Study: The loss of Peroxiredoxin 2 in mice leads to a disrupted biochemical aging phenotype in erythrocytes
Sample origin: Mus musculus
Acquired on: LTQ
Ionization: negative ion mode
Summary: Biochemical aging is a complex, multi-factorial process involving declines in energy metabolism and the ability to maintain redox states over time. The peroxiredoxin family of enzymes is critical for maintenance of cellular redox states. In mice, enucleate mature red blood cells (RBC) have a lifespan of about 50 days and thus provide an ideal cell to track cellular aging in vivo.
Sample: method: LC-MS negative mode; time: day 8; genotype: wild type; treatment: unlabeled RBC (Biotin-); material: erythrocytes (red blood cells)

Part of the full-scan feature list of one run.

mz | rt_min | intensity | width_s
248.3 | 5.37 | 1.5e4 | 3
301.3 | 5.37 | 1.8e5 | 2
265.3 | 5.37 | 1.4e4 | 2
325.2 | 5.38 | 2.1e5 | 2
386.7 | 5.38 | 5.6e4 | 2
568.2 | 5.39 | 5.5e4 | 2
293.2 | 5.39 | 3.3e4 | 4
398.6 | 5.39 | 1.4e4 | 6
437.4 | 5.39 | 1.4e4 | 2
544.2 | 5.39 | 1.1e5 | 1
619.3 | 5.39 | 4.7e4 | 1
555.2 | 5.40 | 2.1e4 | 3
489.3 | 5.40 | 1.8e4 | 2
399.0 | 5.40 | 1.7e4 | 5
271.3 | 5.40 | 4.0e4 | 1
531.3 | 5.40 | 1.9e4 | 3
429.3 | 5.40 | 1.5e4 | 2
400.2 | 5.40 | 1.5e4 | 3
355.3 | 5.40 | 1.5e4 | 3
417.4 | 5.40 | 1.4e4 | 4
269.3 | 5.41 | 5.6e4 | 3
270.4 | 5.41 | 5.4e4 | 1
507.4 | 5.41 | 1.7e4 | 3
259.2 | 5.41 | 1.4e4 | 5
306.3 | 5.41 | 1.4e4 | 2
343.2 | 5.42 | 6.1e4 | 2
366.5 | 5.42 | 2.0e4 | 3
241.3 | 5.42 | 7.3e5 | 3
481.3 | 5.42 | 5.4e5 | 1
327.2 | 5.42 | 4.0e5 | 1
513.3 | 5.42 | 1.6e4 | 2
499.3 | 5.42 | 1.4e4 | 2
303.3 | 5.43 | 1.3e6 | 1
339.3 | 5.43 | 1.3e5 | 2
394.2 | 5.43 | 2.9e4 | 1
349.2 | 5.43 | 2.3e4 | 2
606.7 | 5.43 | 1.9e4 | 2
582.5 | 5.43 | 1.7e4 | 1
151.1 | 5.43 | 1.5e4 | 26
396.4 | 5.43 | 1.5e4 | 2
406.0 | 5.43 | 1.4e4 | 3
348.4 | 5.43 | 1.4e4 | 3
279.3 | 5.44 | 9.6e5 | 1
315.2 | 5.44 | 2.0e4 | 2
330.5 | 5.44 | 4.9e4 | 2
400.6 | 5.44 | 2.5e4 | 3
267.3 | 5.46 | 9.6e4 | 2
471.2 | 5.46 | 1.5e4 | 4
329.3 | 5.46 | 1.1e5 | 2
288.9 | 5.46 | 3.2e4 | 1
359.3 | 5.46 | 1.4e4 | 3
221.2 | 5.47 | 5.0e4 | 2
380.7 | 5.47 | 2.6e4 | 3
381.3 | 5.47 | 2.5e4 | 3
455.6 | 5.47 | 1.7e4 | 4
286.5 | 5.47 | 8.2e5 | 1
285.6 | 5.47 | 2.9e5 | 2
489.3 | 5.47 | 2.4e5 | 1
284.4 | 5.47 | 4.8e4 | 2
229.3 | 5.47 | 3.4e4 | 2
522.3 | 5.47 | 3.2e4 | 1
517.5 | 5.47 | 1.5e4 | 6
381.7 | 5.47 | 1.4e4 | 3
305.3 | 5.48 | 1.1e5 | 2
541.4 | 5.48 | 1.5e4 | 2
255.3 | 5.49 | 9.7e6 | 2
510.9 | 5.49 | 6.4e5 | 2
510.2 | 5.49 | 2.0e5 | 2
534.9 | 5.49 | 1.4e5 | 2
534.1 | 5.49 | 9.1e4 | 2
301.0 | 5.49 | 8.2e4 | 2
402.4 | 5.49 | 2.8e4 | 2
300.3 | 5.49 | 2.4e4 | 3
477.5 | 5.49 | 2.0e4 | 2
765.4 | 5.49 | 1.5e4 | 2
598.4 | 5.49 | 1.4e4 | 4
473.3 | 5.49 | 1.6e6 | 2
534.7 | 5.49 | 2.5e5 | 2
830.3 | 5.49 | 2.4e5 | 5
509.3 | 5.49 | 2.7e4 | 4
728.6 | 5.49 | 2.6e4 | 1
105.2 | 5.49 | 2.2e4 | 6
718.6 | 5.49 | 1.9e4 | 7
230.3 | 5.49 | 1.4e4 | 4
439.3 | 5.50 | 3.8e4 | 2
423.0 | 5.50 | 2.1e4 | 4
232.3 | 5.51 | 6.3e4 | 2
559.5 | 5.51 | 2.1e4 | 14
406.5 | 5.51 | 1.9e4 | 15
832.5 | 5.51 | 6.4e4 | 11
446.4 | 5.51 | 4.5e4 | 15
717.5 | 5.51 | 2.9e4 | 11
396.4 | 5.51 | 1.5e4 | 2
281.3 | 5.52 | 2.7e6 | 2
761.6 | 5.52 | 1.5e4 | 9
351.3 | 5.53 | 2.1e5 | 3
327.1 | 5.53 | 2.9e4 | 2
269.3 | 5.53 | 3.5e5 | 1
331.3 | 5.53 | 3.3e5 | 2
445.4 | 5.53 | 1.1e5 | 15
